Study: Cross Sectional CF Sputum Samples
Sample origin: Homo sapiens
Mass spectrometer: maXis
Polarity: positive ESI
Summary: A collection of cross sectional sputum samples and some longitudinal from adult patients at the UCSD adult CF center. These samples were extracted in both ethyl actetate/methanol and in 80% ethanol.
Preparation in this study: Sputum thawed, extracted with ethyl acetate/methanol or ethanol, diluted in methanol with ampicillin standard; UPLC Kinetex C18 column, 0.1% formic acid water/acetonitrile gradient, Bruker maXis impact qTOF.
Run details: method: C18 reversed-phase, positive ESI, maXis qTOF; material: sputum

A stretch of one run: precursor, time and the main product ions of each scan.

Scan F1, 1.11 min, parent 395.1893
strong (>30%): 395.191
medium (5-30%): 377.174 84.083 186.048 266.140 158.077 250.071 129.107 225.131 130.084 188.058 198.078 238.127 113.973 130.048 86.092 120.088 149.027 234.082 272.176 334.163 87.080 159.118 155.094 187.139 166.086 375.220 98.097

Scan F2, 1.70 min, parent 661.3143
strong (>30%): 661.313 433.204
medium (5-30%): 287.130 175.116 229.125 112.089 332.192 304.164 158.095 217.079 617.891 389.669 434.195 261.175 355.162 531.195 315.339 384.128 659.371 372.982 652.365 597.403 157.106 458.098 214.087 201.120 582.282 245.075

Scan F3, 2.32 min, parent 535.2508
strong (>30%): 244.126 127.086
medium (5-30%): 136.075 474.235 203.086 218.099 514.745 91.059 181.096 286.979 197.969 295.146 165.139 185.130 84.046 345.201 354.957 423.243 461.730 227.157 475.214 535.255 163.112 292.131 516.273 102.048 147.079 397.148

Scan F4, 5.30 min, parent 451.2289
strong (>30%): 451.230
medium (5-30%): 140.066 395.168 213.070 394.149 255.999 246.047 82.993 387.024 209.133 221.189 159.068 386.032 199.100 352.138 270.202 396.198 115.038 185.079 171.088 293.277 333.156 344.208 356.141 183.063 293.168 315.703 350.205

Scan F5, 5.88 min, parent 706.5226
strong (>30%): 184.074 419.240 310.271
medium (5-30%): 420.243 311.273 288.287 421.253 289.289 437.213 120.082 501.117 209.079 185.079 284.114 84.046 102.056 156.098 529.050 214.151 424.151 390.191 575.162 706.527 273.749 285.107 389.131 422.662 377.406

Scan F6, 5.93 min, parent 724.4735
strong (>30%): 437.193
medium (5-30%): 438.196 155.069 439.984 585.517 439.202 149.134 435.945 543.491 212.108 361.268 146.983 259.107
weak (<5%): 227.034 473.045 694.418 136.076 184.077 305.289 194.058 279.286 189.160 239.161 395.024 223.169 256.165 277.141 291.190

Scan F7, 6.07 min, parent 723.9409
strong (>30%): 490.290 437.193 491.291 585.523
medium (5-30%): 431.216 337.275 184.074 361.276 288.136 362.268 514.284 338.267 119.088 471.025 636.240 383.420 440.190 487.275 121.103 201.119 487.781 309.888 460.275 453.184 146.985 269.229 363.297 566.059

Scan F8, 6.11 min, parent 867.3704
strong (>30%): 453.167
medium (5-30%): 454.169 455.167
weak (<5%): 456.171 437.193

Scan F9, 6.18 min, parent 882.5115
strong (>30%): 468.306
medium (5-30%): 469.313 184.074 437.191 104.105 470.310 443.293 136.076 228.144
weak (<5%): 490.290 451.300 232.097 215.131 415.208 129.052 245.265 86.020 492.297 695.476 67.991 328.388 339.284 431.196 703.615 206.091 434.224 466.114 414.196

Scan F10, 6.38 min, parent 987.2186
strong (>30%): 358.171 570.283 385.271 571.289 359.168 386.275
medium (5-30%): 568.262 516.301 504.300 576.248 471.255 517.298 574.269 341.139 207.995 569.257 385.345 495.326 505.246 212.104 609.342 361.126 812.451 138.078 147.077 437.184 836.314 556.873

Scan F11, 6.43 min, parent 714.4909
strong (>30%): 282.278
medium (5-30%): 184.072 300.288 211.204 283.273 146.981 483.246 484.256 543.315 138.821 542.326 566.190 154.159 362.276
weak (<5%): 95.086 600.277 437.082 58.928 188.076 203.026 211.176 136.851 201.136 315.183 663.300 252.263 497.212 670.297

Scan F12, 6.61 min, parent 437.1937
strong (>30%): 437.191
medium (5-30%): 303.123 259.085 119.090 238.836 95.943 140.067 322.329 372.007 260.087 337.113
weak (<5%): 205.017 264.288 340.112 136.011 291.802 419.176 304.130 338.136 396.796 405.173 92.115 289.048 86.098 185.079 326.130 285.114 303.697

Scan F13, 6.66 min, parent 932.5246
strong (>30%): 518.320
medium (5-30%): 519.326 459.248 460.250
weak (<5%): 184.070 86.096 518.400 497.337 520.329 521.326 221.021 316.024 146.981 161.820 370.245 815.383 298.825 459.299 246.855 138.073 336.113 231.126 288.686 287.916 499.267 519.428 45.023

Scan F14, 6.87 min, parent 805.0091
strong (>30%): 544.335 184.074 545.339
medium (5-30%): 523.357 518.325 522.352 485.262 522.295 480.307 550.469 506.256 361.284 229.148 524.287 738.329 86.098 146.986 745.494 200.100 108.108 545.262 546.338 547.367 442.243 466.234 483.260 746.459 215.109

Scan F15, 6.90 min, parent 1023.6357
strong (>30%): 544.336 545.343
medium (5-30%): 496.341 728.520 104.106 522.351 486.263 504.335 546.278 184.075 730.560 726.554 185.079 641.297 502.297 523.354 727.560 417.227 729.511 86.094 87.102 524.379 417.446 431.940 547.278 239.253 1023.627 496.423

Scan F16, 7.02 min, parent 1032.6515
strong (>30%): 522.354
medium (5-30%): 523.356 339.288 184.074 524.333 524.286 485.271 533.280
weak (<5%): 522.214 547.284 519.322 681.217 290.191 105.109 447.522 968.511 380.281 412.317 1006.043 545.365 511.364 516.320 552.313 754.530 518.360 525.336 352.283 422.303

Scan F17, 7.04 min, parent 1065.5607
strong (>30%): 555.266
medium (5-30%): 556.273 557.279 544.330 532.326 547.324 533.288 554.301 491.264 1021.757 115.036 104.107 534.269 768.706 184.072 348.689 553.304 327.031 1065.554 379.300 522.351 610.240 480.255 164.925 496.349 504.339 728.524 405.948

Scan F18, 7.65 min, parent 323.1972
strong (>30%): 186.220
medium (5-30%): 183.904 109.036 193.101 93.073 93.037 135.116 164.932 137.057 143.936 237.164 151.104 145.865 143.953

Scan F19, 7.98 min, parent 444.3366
strong (>30%): 444.341 261.125
medium (5-30%): 109.100 311.893 148.085 254.136 273.181 125.002 322.129 363.131 377.263 239.002 291.157 356.889 297.140 216.976 426.197 329.203 207.060 425.229 240.994

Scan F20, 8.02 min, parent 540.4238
strong (>30%): 270.278 540.426 297.169 197.077
medium (5-30%): 169.084 105.109 288.289 151.112 298.162 140.073 271.278 183.113 538.318 135.002 176.040 272.280 163.984 192.969 177.105 261.136 522.419 195.101 270.329 498.206 288.038 213.117 181.085 155.101

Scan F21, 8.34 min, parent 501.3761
strong (>30%): 501.369
medium (5-30%): 168.044 97.060 398.274 216.102 281.163 293.192 135.005 177.136 270.277 261.124 299.193 232.958 171.106 179.076 146.981 151.004 292.121 465.286
weak (<5%): 126.060 393.193 498.362 271.281

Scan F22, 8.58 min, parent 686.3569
strong (>30%): 613.268 669.328 184.071 369.181 557.198
medium (5-30%): 670.336 181.024 614.262 313.122 558.211 327.211 133.086 147.119 339.284 613.555 151.060 189.026 231.072 252.273 298.138 501.152 669.445 83.051 527.342 124.090 143.150 284.104 683.419

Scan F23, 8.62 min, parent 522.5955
strong (>30%): 522.595
medium (5-30%): 348.360 339.292 307.195 184.071 349.356 104.107 168.044 107.091 112.091 338.109 84.084 110.105 155.005 519.256 125.002 270.320 271.327 283.263 393.264 366.396 371.984 409.915 420.768 519.351
weak (<5%): 337.277 423.292 517.862

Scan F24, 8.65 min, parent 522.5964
strong (>30%): 522.596
medium (5-30%): 348.363 184.073 520.585 113.070 339.271 376.326 152.003 180.176 268.304 367.653 467.906 144.120 520.675 349.358 346.817
weak (<5%): 266.259 380.409 422.233 270.317 271.327 519.248 185.076 109.094 357.418 516.325 354.302 402.260

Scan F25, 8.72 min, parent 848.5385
strong (>30%): 184.073 780.558
medium (5-30%): 781.551 721.474 597.486 782.548 169.063 730.519 414.103 622.912 137.129 145.105 146.980 845.590 791.013 238.087 525.317 785.270 86.096 183.894 789.524 431.276 807.992 520.354 288.294 726.554 210.083 185.079

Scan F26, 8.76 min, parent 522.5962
strong (>30%): 522.596
medium (5-30%): 184.073 520.625 355.917 259.094 270.319 338.271 463.209
weak (<5%): 364.318 517.243 519.370 339.273 439.677 349.403 258.273 346.329 348.348 377.174 409.235 381.212 503.331 283.849 125.002 369.382 208.935 217.070 213.094 325.262

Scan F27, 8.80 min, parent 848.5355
strong (>30%): 184.074 781.552 780.548
medium (5-30%): 721.465 597.474 721.482 782.567 722.483 146.981 575.504 86.098 365.308 164.996 91.120 224.117 285.217 599.477 703.568 729.631 794.588 807.980 577.504 789.573 185.070 283.998 290.980 728.520 785.530

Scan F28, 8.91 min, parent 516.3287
strong (>30%): 516.328 202.122 344.183 248.129 220.132
medium (5-30%): 404.197 266.136 456.306 354.179 457.321 457.375 388.239 153.962 345.191 133.106 203.126 193.121 329.192 268.142 175.108 223.910 402.232 280.158 405.201 261.104 327.165 188.112 311.187

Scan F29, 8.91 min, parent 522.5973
strong (>30%): 522.596
medium (5-30%): 270.317 184.073 185.079 193.129 187.156 356.210 255.018 461.248
weak (<5%): 207.046 168.142 227.119 265.252 165.129 330.673 491.328 227.206 233.156 381.352 343.273 508.904 318.301 442.922 351.718 178.125 296.165 358.754 519.248

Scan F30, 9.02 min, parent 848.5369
strong (>30%): 184.072 780.545
medium (5-30%): 721.473 781.551 185.079 730.502 722.457 575.504 598.489 186.081 86.098 785.536 808.019 165.160 449.181 786.533 782.560 792.472 207.994 623.497 190.961 789.568 87.102 788.589 666.593 586.088 597.484 362.218

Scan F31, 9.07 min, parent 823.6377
strong (>30%): 184.073
medium (5-30%): 146.983 763.470 185.075 86.098 821.612 823.640 781.552 721.487 571.473 767.572
weak (<5%): 143.012 306.990 767.470 780.552 162.985 820.615 162.959 137.128 186.080 239.094 264.268 171.077 597.486 371.221 98.985 165.103 205.117

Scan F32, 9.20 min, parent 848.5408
strong (>30%): 184.075 780.549 721.474 781.555 185.082
medium (5-30%): 782.557 86.098 146.983 597.484 575.496 791.603 186.084 721.583 512.544 184.107 414.193 786.280 238.082 508.250 787.490 789.488 97.103 445.532 652.738 782.600 226.030 269.005 599.953

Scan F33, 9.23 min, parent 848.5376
strong (>30%): 184.073 780.550
medium (5-30%): 781.551 782.556 846.622 478.341 792.583 788.551 807.998 165.029 729.475 721.481 86.096 184.047 790.565 222.021 121.099 225.095 678.461 686.749 150.841 185.075 600.005 277.962 656.072 146.985 846.515 150.007

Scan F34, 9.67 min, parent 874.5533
strong (>30%): 184.069 806.561 807.561 601.513 623.496
medium (5-30%): 575.494 561.391 747.496 267.996 283.998 302.275 281.997 312.258 419.310 146.978 744.485 297.974 357.960 578.264 815.604 313.267 185.076 533.298 782.382 814.592 148.119 327.204 305.981

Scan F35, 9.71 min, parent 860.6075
strong (>30%): 518.490 262.251 184.073 519.496
medium (5-30%): 263.256 520.503 843.597 842.586 500.484 146.977 806.566 794.607 797.513 280.260 502.608 601.519 796.499 860.619 283.021 857.605 264.249 239.161 268.004 592.244 275.149 281.263 794.526 489.479

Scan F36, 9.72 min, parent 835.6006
strong (>30%): 184.073
medium (5-30%): 832.573 185.077 493.474 780.551 146.983 215.127 781.549 474.463 768.593 649.504 835.610 207.996 492.482 575.505 781.506 721.467 770.598 652.545 814.543 597.489 214.133 236.237 627.474 208.998 217.096 770.692 48.040

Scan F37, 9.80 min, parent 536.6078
strong (>30%): 536.612
medium (5-30%): 284.325 282.277 299.302 333.178 283.282 391.279 256.114 311.282 500.409 405.167 184.884 475.734 168.031 497.532 533.761 268.290
weak (<5%): 338.124 386.176 242.846 501.170 534.592 285.281 282.838 262.017 519.260

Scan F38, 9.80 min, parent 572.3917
strong (>30%): 572.390 266.135 248.129 400.240
medium (5-30%): 460.268 220.134 460.304 512.368 289.219 184.077 190.099 267.146 327.196 461.283 221.133 348.136 225.070 456.992 317.165 174.128 221.113 230.121 288.139 147.121 370.371 513.442 175.116 337.225

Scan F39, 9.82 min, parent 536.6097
strong (>30%): 536.613
medium (5-30%): 282.280 299.307 498.042 276.241 133.090 225.110 177.115 251.046 283.277 371.248 386.235 327.744 282.318 284.343 495.300 272.299 316.290 384.658 265.277 534.589 534.745 507.564 281.296 392.291 179.182 189.193 285.893

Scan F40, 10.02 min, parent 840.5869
strong (>30%): 184.074 781.521 840.584 780.551
medium (5-30%): 784.583 657.519 656.570 164.989 653.470 655.563 207.993 722.483 597.470 782.552 794.558 277.267 71.891 111.117 389.317 131.082 397.939 493.383 137.134 569.405 236.028 238.081 441.217 124.996

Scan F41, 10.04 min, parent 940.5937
strong (>30%): 940.603 806.568
medium (5-30%): 807.576 639.299 529.302 780.536 473.228 751.422 879.728 133.083 676.334 796.523 936.624 285.960 455.002 582.240 220.177 417.176 734.420 759.569 770.515 794.612 937.584 472.248 184.080 283.997 773.521 721.494

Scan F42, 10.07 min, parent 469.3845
strong (>30%): 469.386
medium (5-30%): 185.079 400.110 317.142 324.319 386.196 352.135 196.974 289.014 371.157 452.436 320.166 466.527 467.535 223.098 152.069 332.084 343.777 230.169 466.497
weak (<5%): 290.364

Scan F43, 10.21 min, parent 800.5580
strong (>30%): 184.074
medium (5-30%): 798.535 797.521 164.014 146.983 757.520 796.528 185.077 737.534 800.551 747.494 758.519 781.560 796.629 189.158 797.598 619.074 798.599 183.951 86.104 195.003 139.096 378.907 441.231 690.398 605.493 798.648 157.111

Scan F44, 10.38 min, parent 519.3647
strong (>30%): 519.362
medium (5-30%): 407.236 408.249 230.046 131.086 242.286 369.878 507.877 298.348 275.875 352.184 213.924 282.281 295.132 409.247 184.979 181.046 226.828 493.527 90.978 516.354 110.068 264.271 411.248 410.926 441.533 291.856 297.205

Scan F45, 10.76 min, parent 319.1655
strong (>30%): 319.163
medium (5-30%): 237.111 96.044 146.095 226.082 196.023 249.112 264.067 107.060 206.105 236.096 289.141 217.128 214.117 303.194 287.107 194.121 213.114 272.051 242.078 205.128 233.176 278.133 280.180 303.135 183.952 215.094 261.107

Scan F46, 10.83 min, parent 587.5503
strong (>30%): 587.550
medium (5-30%): 471.393 135.004 273.168 535.873 284.296 339.172 241.038 585.565 133.088 186.103 216.935 485.248 504.546 218.917 163.002 289.285 297.978 380.670 480.552 585.488
weak (<5%): 148.940 237.818 348.041 396.817 403.242 113.058 387.906

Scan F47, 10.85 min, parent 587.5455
strong (>30%): 587.547
medium (5-30%): 392.374 231.087 375.228 448.285 92.897 176.064 297.336 386.689 89.060 299.303 447.300 453.692 491.547 177.131 526.288 529.367 518.424 184.892 104.007 578.036 283.267 303.815 416.352 585.194 326.310 467.550 472.333

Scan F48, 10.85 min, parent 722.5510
strong (>30%): 722.556 184.073
medium (5-30%): 95.085 720.488 337.276 679.451 229.151 577.517 487.334 213.166 363.293 159.095 185.079 123.142 336.145 125.000 208.892 369.371 602.775 87.049 171.994 240.233 277.250 664.255 117.094 157.123 244.140 681.675

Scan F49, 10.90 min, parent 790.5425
strong (>30%): 184.073 722.549 723.557
medium (5-30%): 788.518 790.536 729.481 186.075 605.496 724.558 653.543 164.158 603.522 650.517 735.523 602.556 265.250 421.173 187.075 339.288 125.004 149.134 459.257 464.957 589.561 786.508 157.121 444.266 164.007

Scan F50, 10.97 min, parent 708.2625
strong (>30%): 667.235 669.237 668.244
medium (5-30%): 184.074 670.234 671.211 669.320 277.062 109.100 206.909 423.288 685.248 370.874 653.194 158.968 522.774 690.992 210.052 451.261 226.954 651.210 335.218 353.084 167.048 179.103 420.129 652.488 156.188

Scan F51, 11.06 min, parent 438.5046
strong (>30%): 438.503
medium (5-30%): 242.280 244.020 234.029 153.012 239.975 255.149 115.073 269.175 296.156 108.947 192.035 271.309 311.165 414.895 233.024 308.191 148.037 242.126 104.006 211.094 319.126 267.131 245.257 429.410 434.426 360.335 270.315
